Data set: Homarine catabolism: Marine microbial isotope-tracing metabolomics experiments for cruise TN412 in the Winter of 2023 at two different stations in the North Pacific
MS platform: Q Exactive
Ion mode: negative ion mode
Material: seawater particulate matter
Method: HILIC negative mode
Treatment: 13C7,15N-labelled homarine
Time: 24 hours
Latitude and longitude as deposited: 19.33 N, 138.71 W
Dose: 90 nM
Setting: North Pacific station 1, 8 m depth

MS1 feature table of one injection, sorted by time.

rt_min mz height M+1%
1.01 665.780 3.1e4 -
1.02 61.017 7.3e4 -
1.04 718.762 4.6e4 -
1.05 94.029 2.8e4 -
1.07 65.013 2.7e5 -
1.07 82.040 2.6e5 -
1.07 92.024 2.2e5 -
1.07 120.056 1.6e5 -
1.07 82.029 1.5e5 -
1.07 68.013 1.4e5 -
1.07 145.051 1.3e5 -
1.07 110.035 1.2e5 -
1.07 136.051 1.2e5 -
1.07 123.055 1.0e5 -
1.07 65.997 9.2e4 -
1.07 171.067 8.5e4 -
1.07 147.067 8.1e4 -
1.07 138.066 5.4e4 -
1.07 194.906 4.7e4 -
1.07 114.019 4.3e4 -
1.07 138.910 3.8e4 -
1.08 61.027 8.7e4 -
1.13 135.970 4.9e4 -
1.15 95.024 7.6e4 -
1.15 162.067 4.8e4 -
1.15 125.035 3.4e4 -
1.16 124.035 3.1e4 -
1.18 377.983 4.4e4 -
1.19 339.904 4.7e4 -
1.21 61.004 7.7e4 -
1.21 212.132 5.8e4 -
1.21 148.112 5.5e4 -
1.21 311.169 5.2e4 -
1.22 107.035 2.8e5 -
1.22 148.051 7.6e4 -
1.24 61.027 6.5e4 -
1.24 215.009 4.2e4 -
1.26 61.036 7.1e4 -
1.26 206.163 3.5e4 -
1.27 473.283 5.2e4 -
1.29 171.067 6.2e4 -
1.29 189.078 2.8e4 -
1.32 214.080 1.7e5 -
1.33 120.056 1.2e5 -
1.33 121.051 9.6e4 -
1.33 121.028 8.9e4 -
1.33 118.040 8.2e4 -
1.33 133.051 7.8e4 -
1.33 95.979 4.2e4 -
1.33 109.941 3.7e4 -
1.33 227.035 2.9e4 -
1.35 351.045 2.1e5 -
1.35 61.115 1.5e5 -
1.35 151.039 5.4e4 -
1.36 265.148 5.6e4 -
1.36 211.278 4.3e4 -
1.38 184.007 4.6e4 -
1.39 301.048 1.7e5 -
1.39 315.064 1.1e5 -
1.39 365.061 1.1e5 -
1.39 61.027 7.0e4 -
1.39 426.968 4.4e4 -
1.41 212.875 3.9e4 -
1.42 145.051 1.1e5 -
1.42 150.066 8.8e4 -
1.42 287.032 8.5e4 -
1.42 110.035 7.6e4 -
1.42 111.055 7.4e4 -
1.42 239.129 5.7e4 -
1.42 124.051 4.8e4 -
1.45 353.010 3.8e4 -
1.45 250.036 2.9e4 -
1.47 91.029 2.3e5 -
1.47 132.056 2.3e5 -
1.47 227.202 9.6e4 -
1.47 96.056 5.8e4 -
1.47 138.066 5.4e4 -
1.47 159.067 5.0e4 -
1.47 162.067 4.3e4 -
1.47 114.019 4.2e4 -
1.47 157.051 3.8e4 -
1.47 84.950 3.4e4 -
1.47 173.082 2.7e4 -
1.48 237.036 1.6e5 -
1.48 92.024 1.3e5 -
1.48 309.171 1.3e5 -
1.48 387.170 6.4e4 -
1.48 294.179 4.4e4 -
1.48 269.212 4.1e4 -
1.48 416.842 4.1e4 -
1.48 78.918 4.0e4 -
1.48 146.071 3.3e4 -
1.50 199.170 2.6e5 11
1.52 61.004 6.3e4 -
1.52 221.154 5.5e4 -
1.53 293.176 2.3e5 -
1.53 61.027 9.1e4 -
1.55 185.154 7.8e4 -
1.55 329.128 7.1e4 -
1.55 473.283 4.3e4 -
1.55 139.017 4.0e4 -
1.56 61.017 7.7e4 -
1.56 401.088 5.7e4 -
1.56 101.982 4.6e4 -
1.56 272.260 4.1e4 -
1.58 118.991 1.9e5 -
1.58 187.133 3.8e4 -
1.59 61.017 9.1e4 -
1.59 119.010 4.4e4 -
1.62 227.092 7.3e4 -
1.62 72.992 4.3e4 -
1.62 116.933 4.2e4 -
1.62 350.870 3.5e4 -
1.64 141.000 1.1e5 -
1.64 225.113 8.2e4 -
1.64 145.051 8.2e4 -
1.64 165.040 7.8e4 -
1.64 110.035 5.7e4 -
1.64 138.066 5.2e4 -
1.64 100.039 4.3e4 -
1.64 239.113 3.7e4 -
1.65 288.998 7.5e4 -
1.65 173.005 4.7e4 -
1.67 173.118 1.2e5 -
1.67 111.055 7.1e4 -
1.67 130.040 6.6e4 -
1.68 313.145 7.0e4 -
1.68 61.027 6.8e4 -
1.68 339.904 5.3e4 -
1.68 184.007 4.5e4 -
1.70 199.097 7.3e4 -
1.70 199.043 3.9e4 -
1.70 206.163 3.2e4 -
1.70 171.102 2.9e4 -
1.73 89.042 1.7e5 -
1.73 233.028 4.9e4 -
1.73 225.007 4.8e4 -
1.73 118.926 2.6e4 -
1.74 72.008 3.0e4 -
1.76 271.086 6.9e4 -
1.77 119.049 5.2e4 -
1.77 116.933 3.4e4 -
1.77 212.876 3.2e4 -
1.79 87.044 2.7e5 -
1.79 259.007 4.9e4 -
1.80 61.115 1.5e5 -
1.80 61.027 5.7e4 -
1.80 173.023 5.3e4 -
1.80 148.051 4.9e4 -
1.82 179.034 9.3e4 -
1.82 71.013 4.3e4 -
1.82 160.084 3.9e4 -
1.82 223.097 3.7e4 -
1.84 61.017 5.9e4 -
1.84 61.004 5.9e4 -
1.84 135.970 5.6e4 -
1.84 320.143 5.3e4 -
1.84 311.187 4.9e4 -
1.84 163.076 4.4e4 -
1.84 325.185 4.0e4 -
1.84 227.021 3.2e4 -
1.84 221.154 3.1e4 -
1.85 214.968 2.0e5 -
1.85 111.055 4.0e4 -
1.85 150.066 3.6e4 -
1.87 216.965 7.2e4 -
1.87 140.977 3.5e4 -
1.88 165.019 5.9e4 -
1.88 130.040 5.4e4 -
1.88 377.983 4.7e4 -
1.90 159.007 6.3e4 -
1.90 167.019 4.4e4 -
1.90 185.118 4.4e4 -
1.91 197.082 8.6e4 -
1.91 133.051 3.2e4 -
1.93 61.027 7.3e4 -
1.93 167.877 4.3e4 -
1.94 176.843 1.9e5 -
1.94 178.843 1.5e5 -
1.94 151.039 5.6e4 -
1.94 283.629 4.3e4 -
1.96 392.847 1.5e5 -
1.96 604.851 1.4e5 -
1.96 606.852 1.1e5 -
1.96 135.044 9.8e4 -
1.96 383.882 8.9e4 -
1.96 381.882 8.7e4 -
1.96 181.991 5.4e4 -
1.96 95.979 5.1e4 -
1.97 129.091 2.0e5 -
1.97 390.848 1.7e5 -
1.97 180.840 1.1e5 -
1.99 185.027 9.2e4 -
1.99 183.102 3.3e4 -
2.00 242.176 9.1e4 -
2.00 134.035 4.5e4 -
2.02 145.086 6.6e4 -
2.02 111.019 5.3e4 -
2.02 329.124 4.4e4 -
2.02 124.040 3.0e4 -
